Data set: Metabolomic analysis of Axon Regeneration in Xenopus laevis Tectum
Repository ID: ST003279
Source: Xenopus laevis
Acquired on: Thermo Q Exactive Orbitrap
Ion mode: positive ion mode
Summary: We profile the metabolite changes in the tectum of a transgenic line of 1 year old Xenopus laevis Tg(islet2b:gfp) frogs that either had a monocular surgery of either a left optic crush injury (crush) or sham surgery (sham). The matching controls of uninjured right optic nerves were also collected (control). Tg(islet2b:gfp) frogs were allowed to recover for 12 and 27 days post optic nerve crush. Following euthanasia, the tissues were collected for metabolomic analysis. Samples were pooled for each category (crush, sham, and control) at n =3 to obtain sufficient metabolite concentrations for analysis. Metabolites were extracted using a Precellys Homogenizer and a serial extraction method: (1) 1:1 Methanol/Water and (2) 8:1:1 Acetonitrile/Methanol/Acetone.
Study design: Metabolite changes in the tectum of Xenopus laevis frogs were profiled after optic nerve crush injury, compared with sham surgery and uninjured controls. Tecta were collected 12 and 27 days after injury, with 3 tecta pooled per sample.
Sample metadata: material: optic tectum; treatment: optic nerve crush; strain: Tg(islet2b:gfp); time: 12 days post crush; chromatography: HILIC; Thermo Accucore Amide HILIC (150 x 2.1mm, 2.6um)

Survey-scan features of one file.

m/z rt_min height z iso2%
357.2599 0.90 1.6e5 - -
568.4767 0.90 1.5e5 - -
350.3255 0.90 1.5e5 - -
501.3745 0.90 1.5e5 - -
596.5079 0.90 1.5e5 - -
258.2783 0.90 1.5e5 - -
621.3957 0.90 1.4e5 - -
552.4818 0.90 1.4e5 - -
525.2867 0.90 1.4e5 - -
743.4512 0.90 1.3e5 - -
728.5860 0.92 1.7e5 - -
580.3304 0.92 1.6e5 - -
554.4612 0.92 1.5e5 - -
528.4091 0.94 9.1e5 - -
542.4247 0.94 9.1e5 1 -
600.4663 0.94 9.0e5 1 -
614.4820 0.94 7.8e5 1 -
586.4508 0.94 5.6e5 1 -
572.4352 0.94 5.2e5 1 -
429.3715 0.94 4.9e5 1 -
561.3956 0.94 4.0e5 - -
603.3210 0.94 3.4e5 - -
327.0723 0.94 3.4e5 - -
630.4770 0.94 3.1e5 1 -
182.1899 0.94 2.8e5 - -
619.4371 0.94 2.5e5 - -
722.5029 0.94 2.3e5 - -
372.2218 0.94 2.2e5 - -
547.3800 0.94 2.2e5 - -
605.4217 0.94 2.1e5 - -
475.3628 0.94 1.9e5 - -
660.4872 0.94 1.9e5 - -
772.6125 0.94 1.9e5 - -
659.5116 0.94 1.8e5 - -
281.1097 0.94 1.8e5 - -
328.2320 0.94 1.8e5 - -
732.5449 0.94 1.7e5 - -
474.2899 0.94 1.5e5 - -
645.4956 0.94 1.5e5 - -
766.5285 0.94 1.5e5 - -
514.3938 0.94 1.5e5 - -
386.2373 0.94 1.5e5 - -
674.5033 0.94 1.5e5 - -
558.4197 0.94 1.4e5 - -
568.4403 0.94 1.3e5 - -
612.5025 0.94 1.3e5 - -
212.1488 1.04 8.2e5 - -
123.0552 1.04 6.9e5 - -
195.1224 1.04 5.3e5 - -
173.0780 1.04 1.6e5 - -
349.1825 1.06 1.7e6 1 -
144.9820 1.06 1.7e6 - -
299.1207 1.06 1.7e6 1 -
532.3829 1.06 1.6e6 1 -
300.2011 1.06 1.5e6 1 -
576.4090 1.06 1.5e6 1 -
118.0864 1.06 1.5e6 - -
346.3097 1.06 1.5e6 1 -
344.2271 1.06 1.5e6 1 -
228.2683 1.06 1.5e6 - -
620.4352 1.06 1.4e6 1 -
553.3126 1.06 1.4e6 1 -
597.3387 1.06 1.4e6 1 -
443.3334 1.06 1.4e6 - -
388.2531 1.06 1.4e6 1 -
321.1304 1.06 1.3e6 - -
125.1073 1.06 1.3e6 - -
277.1135 1.06 1.3e6 1 -
493.3126 1.06 1.3e6 1 -
526.4302 1.06 1.3e6 - -
482.4040 1.06 1.3e6 1 -
556.4405 1.06 1.3e6 1 -
641.3650 1.06 1.2e6 1 -
453.1664 1.06 1.2e6 1 -
365.1566 1.06 1.2e6 - -
468.3885 1.06 1.2e6 1 -
460.2678 1.06 1.2e6 1 -
483.1644 1.06 1.1e6 1 -
399.2497 1.06 1.1e6 1 -
487.3595 1.06 1.1e6 - -
118.1228 1.06 1.1e6 - -
414.2145 1.06 1.1e6 - -
141.1384 1.06 1.1e6 - -
219.0947 1.06 1.1e6 - -
438.3780 1.06 1.1e6 1 -
429.3179 1.06 1.1e6 - -
664.4614 1.06 1.1e6 1 -
498.3988 1.06 1.1e6 1 -
409.1826 1.06 1.1e6 - -
132.1018 1.06 1.1e6 - -
277.1044 1.06 1.0e6 - -
459.3281 1.06 1.0e6 1 -
318.2786 1.06 1.0e6 - -
537.3388 1.06 1.0e6 1 -
296.2942 1.06 1.0e6 - -
488.3566 1.06 1.0e6 1 -
570.4561 1.06 1.0e6 1 -
415.3021 1.06 1.0e6 1 -
473.3439 1.06 1.0e6 1 -
139.1228 1.06 9.9e5 - -
393.2086 1.06 9.7e5 - -
454.3727 1.06 9.6e5 1 -
119.1180 1.06 9.6e5 - -
273.1668 1.06 9.5e5 - -
173.1071 1.06 9.4e5 - -
449.2864 1.06 9.4e5 1 -
312.2890 1.06 9.4e5 - -
432.2796 1.06 9.3e5 - -
440.3572 1.06 9.1e5 1 -
685.3911 1.06 8.9e5 1 -
631.2998 1.06 8.8e5 1 38
410.3467 1.06 8.8e5 1 -
270.2787 1.06 8.8e5 - -
566.3442 1.06 8.8e5 1 31
399.3073 1.06 8.7e5 - -
542.4249 1.06 8.6e5 1 -
484.3831 1.06 8.6e5 1 -
203.1752 1.06 8.6e5 - -
326.3775 1.06 8.6e5 - -
314.3046 1.06 8.6e5 - -
708.4876 1.06 8.6e5 1 -
528.4093 1.06 8.6e5 1 -
301.0747 1.06 8.5e5 - -
610.3702 1.06 8.4e5 1 22
132.0031 1.06 8.4e5 - -
614.4822 1.06 8.4e5 1 -
424.3622 1.06 8.2e5 1 -
116.1071 1.06 8.2e5 - -
587.2736 1.06 7.9e5 1 -
337.1456 1.06 7.8e5 - -
401.2865 1.06 7.8e5 - -
242.2838 1.06 7.8e5 - -
445.3125 1.06 7.7e5 - -
600.4665 1.06 7.7e5 1 -
503.3334 1.06 7.7e5 1 -
394.3519 1.06 7.6e5 1 -
396.3311 1.06 7.6e5 - -
146.9801 1.06 7.5e5 - -
547.3595 1.06 7.3e5 1 -
581.3647 1.06 7.3e5 - -
509.2865 1.06 7.2e5 - -
453.2087 1.06 7.2e5 - -
533.3441 1.06 7.1e5 1 -
517.3700 1.06 7.0e5 1 -
577.3704 1.06 7.0e5 - -
543.2476 1.06 6.9e5 - -
527.2737 1.06 6.9e5 - -
586.4510 1.06 6.8e5 1 -
81.0453 1.06 6.8e5 - -
476.3055 1.06 6.7e5 - -
591.3858 1.06 6.6e5 1 -
153.1384 1.06 6.5e5 - -
348.3253 1.06 6.4e5 - -
489.3178 1.06 6.4e5 1 -
123.0792 1.06 6.4e5 - -
313.3206 1.06 6.3e5 - -
371.2761 1.06 6.3e5 - -
437.1925 1.06 6.3e5 - -
444.3307 1.06 6.2e5 1 -
95.0608 1.06 6.2e5 - -
483.2474 1.06 6.2e5 - -
654.3963 1.06 6.1e5 1 -
503.3540 1.06 6.1e5 - -
519.3284 1.06 6.1e5 - -
100.1124 1.06 6.1e5 - -
531.3858 1.06 6.1e5 - -
208.1176 1.06 6.0e5 - -
675.3259 1.06 6.0e5 - -
434.3116 1.06 6.0e5 1 -
625.3909 1.06 5.9e5 1 -
572.4355 1.06 5.8e5 - -
380.3362 1.06 5.7e5 - -
479.3581 1.06 5.6e5 - -
111.0919 1.06 5.6e5 - -
571.2997 1.06 5.6e5 - -
90.9771 1.06 5.5e5 - -
719.3522 1.06 5.5e5 - -
644.4927 1.06 5.4e5 1 -
331.2084 1.06 5.4e5 - -
437.2348 1.06 5.3e5 - -
698.4226 1.06 5.3e5 1 -
385.2915 1.06 5.2e5 - -
658.5083 1.06 5.2e5 1 -
621.3962 1.06 5.2e5 - -
522.3181 1.06 5.1e5 1 39
342.3360 1.06 5.1e5 - -
477.3426 1.06 5.1e5 - -
635.4117 1.06 5.1e5 - -
465.2605 1.06 5.0e5 - -
366.3207 1.06 5.0e5 - -
416.2480 1.06 5.0e5 - -
497.2349 1.06 5.0e5 - -
505.3126 1.06 5.0e5 - -
729.4173 1.06 5.0e5 - -
121.9745 1.06 5.0e5 - -
352.3050 1.06 4.9e5 - -
164.0400 1.06 4.9e5 - -
302.2838 1.06 4.8e5 - -
372.2219 1.06 4.7e5 - -
616.4616 1.06 4.6e5 - -
